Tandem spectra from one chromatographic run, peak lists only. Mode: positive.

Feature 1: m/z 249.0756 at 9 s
249.073 67.85, 231.065 46.69
221.080 100.00, 221.045 40.09
205.086 69.01, 203.070 47.38
193.049 44.80, 177.091 36.69
95.085 51.54, 81.070 41.92

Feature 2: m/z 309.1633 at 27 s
269.033 4.14, 207.065 4.01
189.007 6.52, 183.099 26.37
173.012 4.35, 171.099 20.90
151.072 69.29, 139.072 100.00
136.062 25.49, 127.072 27.32

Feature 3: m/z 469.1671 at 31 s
288.052 5.44, 270.042 4.37
254.070 9.38, 253.068 100.00
240.092 4.16, 239.089 87.84
227.022 4.61, 211.027 4.93
161.021 5.85, 139.036 17.98

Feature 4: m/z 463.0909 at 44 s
331.121 27.42, 330.119 100.00
287.043 21.62, 269.033 77.10
251.022 96.44, 233.012 20.89
225.043 30.32, 225.007 19.30
207.033 32.74, 56.965 34.20

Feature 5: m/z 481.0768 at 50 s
287.019 17.99, 269.010 64.01
225.020 100.00, 183.981 21.22
182.973 25.66, 172.989 26.86
160.989 19.70, 152.056 46.31
142.979 70.51, 121.028 52.44

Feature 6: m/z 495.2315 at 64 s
379.068 15.48, 367.069 22.02
280.117 51.95, 269.033 48.61
251.022 40.36, 208.096 100.00
198.112 53.91, 176.070 25.54
173.012 15.05, 161.059 19.65

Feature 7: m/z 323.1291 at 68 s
323.128 100.00, 305.118 11.51
304.115 39.64, 273.097 12.31
260.125 10.93, 256.093 5.37
250.104 14.42, 238.083 5.84
214.083 13.31, 203.067 5.70

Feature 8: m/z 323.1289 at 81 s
323.129 100.00, 305.120 10.33
304.115 44.75, 273.097 13.85
260.125 11.62, 250.104 16.04
238.084 5.73, 215.089 5.70
214.083 14.73, 203.068 8.27

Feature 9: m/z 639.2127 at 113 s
342.091 15.43, 252.060 31.76
240.060 37.94, 239.052 21.96
221.042 25.42, 210.049 15.73
197.054 31.03, 192.003 100.00
179.044 16.25, 62.982 41.82

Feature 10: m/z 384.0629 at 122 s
343.036 49.15, 320.021 87.35
302.010 55.91, 292.026 100.00
274.015 47.29, 264.031 64.75
246.021 79.00, 241.015 41.41
234.021 22.30, 223.005 84.77

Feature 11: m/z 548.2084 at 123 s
320.109 10.21, 302.099 7.37
272.088 9.94, 271.081 19.45
254.078 13.11, 252.092 5.86
251.088 100.00, 228.075 8.80
213.052 4.72, 199.036 11.72

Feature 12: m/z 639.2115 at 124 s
342.091 14.17, 252.060 57.42
240.060 16.72, 239.052 37.50
222.049 11.50, 221.042 42.36
197.054 18.35, 192.003 100.00
87.977 12.59, 62.982 23.49

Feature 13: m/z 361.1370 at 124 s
320.109 37.70, 302.099 28.25
272.088 46.68, 271.081 100.00
270.073 11.60, 254.078 69.19
228.075 50.15, 213.052 31.10
199.036 70.95, 161.057 9.37

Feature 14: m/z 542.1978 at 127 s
342.091 3.81, 252.060 12.12
246.079 5.58, 245.076 100.00
244.055 3.49, 239.053 5.64
227.065 69.58, 221.042 5.40
192.003 13.66, 62.982 30.74

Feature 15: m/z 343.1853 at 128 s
280.117 36.35, 272.088 38.75
271.081 100.00, 254.078 85.01
228.075 64.75, 213.052 48.32
208.096 34.45, 199.036 92.09
192.003 30.15, 161.058 28.05

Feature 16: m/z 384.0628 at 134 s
343.037 70.41, 320.021 100.00
315.042 25.59, 302.010 54.44
292.026 98.63, 274.015 48.51
264.031 58.11, 246.021 79.39
241.015 35.89, 223.005 73.58

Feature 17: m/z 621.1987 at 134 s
342.092 26.88, 252.060 86.72
240.060 33.62, 239.052 36.55
221.042 42.82, 197.055 25.54
192.003 100.00, 179.044 13.57
87.977 15.64, 62.982 28.00

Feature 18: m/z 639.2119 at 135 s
342.091 23.79, 252.060 75.78
240.060 26.00, 239.052 40.33
221.042 47.17, 197.054 24.88
192.003 100.00, 179.044 14.60
87.977 14.54, 62.982 26.86

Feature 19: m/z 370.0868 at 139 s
329.066 5.41, 325.084 3.87
324.081 35.42, 306.069 9.13
302.100 4.71, 294.070 5.11
90.976 41.43, 87.977 12.50
74.096 4.89, 62.982 100.00

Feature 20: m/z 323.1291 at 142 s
323.129 19.32, 305.119 27.17
304.115 100.00, 274.103 17.72
273.097 32.28, 228.099 10.77
212.102 13.82, 211.096 44.34
201.076 10.47, 196.073 7.21

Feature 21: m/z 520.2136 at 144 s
321.114 7.09, 320.109 98.44
302.098 5.39, 257.069 3.51
245.075 13.16, 224.097 5.68
223.094 100.00, 205.083 8.95
195.032 3.20

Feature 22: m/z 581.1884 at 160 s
411.131 17.07, 393.121 4.45
379.069 13.40, 349.131 3.55
250.038 6.99, 245.033 35.38
228.026 4.14, 227.022 100.00
209.011 9.84

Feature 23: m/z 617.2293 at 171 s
321.113 8.88, 320.109 100.00
302.099 38.21, 272.088 28.03
271.081 62.89, 270.073 8.92
198.052 17.82, 173.044 13.42
160.036 17.05, 116.023 7.31

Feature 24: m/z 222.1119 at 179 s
222.110 100.00, 205.085 20.92
180.101 88.67, 163.075 43.43
162.091 36.52, 145.064 58.64
135.080 51.51, 117.070 21.01
97.088 49.27, 86.060 19.15

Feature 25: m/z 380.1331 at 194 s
380.137 54.64, 208.096 62.50
202.086 43.09, 187.075 40.99
176.070 27.34, 161.059 76.32
133.064 38.67, 132.080 36.21
101.023 100.00, 73.028 32.79

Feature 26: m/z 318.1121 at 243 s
299.091 3.45, 295.096 17.63
290.091 29.83, 278.050 3.05
277.085 3.39, 273.084 5.26
272.080 100.00, 254.069 10.51
236.058 3.22, 229.074 3.64

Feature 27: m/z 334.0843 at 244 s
334.084 20.79, 311.068 24.38
294.061 7.94, 293.058 100.00
288.052 74.71, 270.042 65.77
241.085 9.54, 220.096 13.46
158.973 9.25, 130.065 7.53

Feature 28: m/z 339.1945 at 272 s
339.191 100.00, 297.184 62.01
279.174 45.78, 239.143 36.18
227.143 50.93, 173.096 67.68
157.101 96.24, 151.075 47.00
147.080 71.92, 109.065 93.90

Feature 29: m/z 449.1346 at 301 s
449.133 34.72, 417.187 18.20
393.068 17.90, 392.065 55.13
350.088 10.54, 349.083 100.00
336.003 13.22, 305.057 77.93
287.011 8.36, 83.049 9.18

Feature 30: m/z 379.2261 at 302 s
379.224 100.00, 361.215 68.41
333.220 75.39, 315.210 71.83
247.147 51.86, 201.127 69.29
197.132 48.07, 145.101 53.56
107.085 58.84, 93.070 63.77

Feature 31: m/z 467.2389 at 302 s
467.241 100.00, 316.163 9.30
286.149 9.06, 285.145 86.43
269.151 6.27, 268.143 6.52
267.135 7.80, 216.075 2.98
201.088 3.83, 175.087 3.27

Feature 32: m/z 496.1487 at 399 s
456.125 5.05, 455.122 34.20
427.127 6.79, 411.094 14.92
356.073 6.23, 355.069 71.14
354.062 100.00

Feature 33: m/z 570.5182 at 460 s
570.518 100.00, 529.276 3.06
354.335 7.32, 201.168 4.72
200.164 95.31, 182.153 5.82
133.086 3.36, 98.060 3.20
89.059 5.26, 72.081 3.40

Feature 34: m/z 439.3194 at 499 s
439.323 100.00, 301.215 21.83
121.101 45.48, 113.059 40.58
109.101 26.42, 95.085 53.61
85.065 82.42, 81.070 33.01
69.070 60.84, 57.070 22.73

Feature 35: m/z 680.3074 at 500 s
680.309 33.62, 637.292 26.42
610.263 17.52, 609.260 75.24
465.131 100.00, 448.127 11.65
438.143 27.03, 421.141 12.99
412.156 32.47, 364.071 13.07

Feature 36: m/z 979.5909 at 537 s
979.593 100.00, 817.540 4.85
700.356 7.62, 699.353 39.87
538.306 4.74, 537.302 32.59
421.130 2.49, 365.104 4.67
306.278 5.83, 184.073 2.30

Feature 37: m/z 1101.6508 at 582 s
1101.651 100.00, 846.412 3.59
845.409 19.74, 821.410 10.16
777.546 2.71, 567.187 4.87
521.308 4.00, 509.146 5.16
497.307 2.54, 347.094 5.36

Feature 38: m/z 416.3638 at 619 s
416.364 99.76, 398.268 7.42
200.091 6.37, 191.106 28.74
177.091 4.14, 164.083 4.75
152.082 10.91, 151.075 100.00
150.067 26.42

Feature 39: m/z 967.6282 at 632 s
967.624 100.00, 805.578 3.51
686.374 4.62, 685.373 32.10
523.323 8.90, 405.135 5.17
347.094 2.97, 339.288 2.07
91.040 2.26, 85.030 2.06

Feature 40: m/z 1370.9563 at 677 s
664.455 32.76, 663.451 80.08
608.393 18.01, 607.389 50.59
552.330 19.89, 551.327 59.08
496.268 28.49, 495.264 100.00
439.202 42.24, 383.139 12.20

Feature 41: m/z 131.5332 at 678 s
115.964 11.77, 112.018 20.40
111.020 100.00, 110.020 12.20
98.007 9.30, 97.009 38.65
89.002 10.62, 88.004 43.65
87.004 18.68, 86.096 11.91

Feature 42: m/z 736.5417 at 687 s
497.365 3.37, 475.381 9.78
474.377 8.00, 457.370 3.96
237.152 9.78, 236.149 29.08
144.102 4.83, 74.096 100.00
73.076 3.38, 58.065 3.50

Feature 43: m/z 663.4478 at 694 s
607.390 18.64, 552.331 6.95
551.328 33.08, 496.268 17.42
495.265 100.00, 440.205 8.67
439.202 58.01, 383.140 37.28
327.077 14.78, 57.070 13.28

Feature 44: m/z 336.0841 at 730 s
336.085 36.89, 313.068 43.02
295.058 24.06, 290.876 12.20
272.865 10.07, 257.006 10.99
238.995 31.62, 233.990 16.05
232.870 9.90, 229.959 100.00

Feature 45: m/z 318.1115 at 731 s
318.113 10.08, 313.106 4.27
295.096 39.06, 290.091 29.00
277.086 7.47, 273.084 4.66
272.080 100.00, 254.069 11.99
253.037 3.75, 60.045 4.74

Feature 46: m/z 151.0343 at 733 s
138.980 5.04, 133.974 5.73
115.964 8.86, 113.963 4.91
111.020 100.00, 110.020 14.97
97.009 17.15, 88.004 41.28
87.004 13.48, 78.999 4.57

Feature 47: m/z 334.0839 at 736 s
334.084 39.55, 311.068 26.32
294.060 9.91, 293.057 100.00
289.055 5.79, 288.052 76.46
271.044 4.94, 270.042 67.72
252.031 7.33, 158.974 10.52

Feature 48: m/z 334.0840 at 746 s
334.084 21.22, 311.068 26.93
294.060 8.84, 293.057 100.00
289.055 5.94, 288.052 81.54
270.042 75.68, 252.031 8.12
176.984 6.53, 158.974 11.13

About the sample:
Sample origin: Alternaria
Acquired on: Q Exactive
Material: fungal culture extract
Time: 3 weeks
Extract: ethyl acetate
Method: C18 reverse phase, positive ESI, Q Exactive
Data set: Chemical and Genetic Fungal Diversity
MassIVE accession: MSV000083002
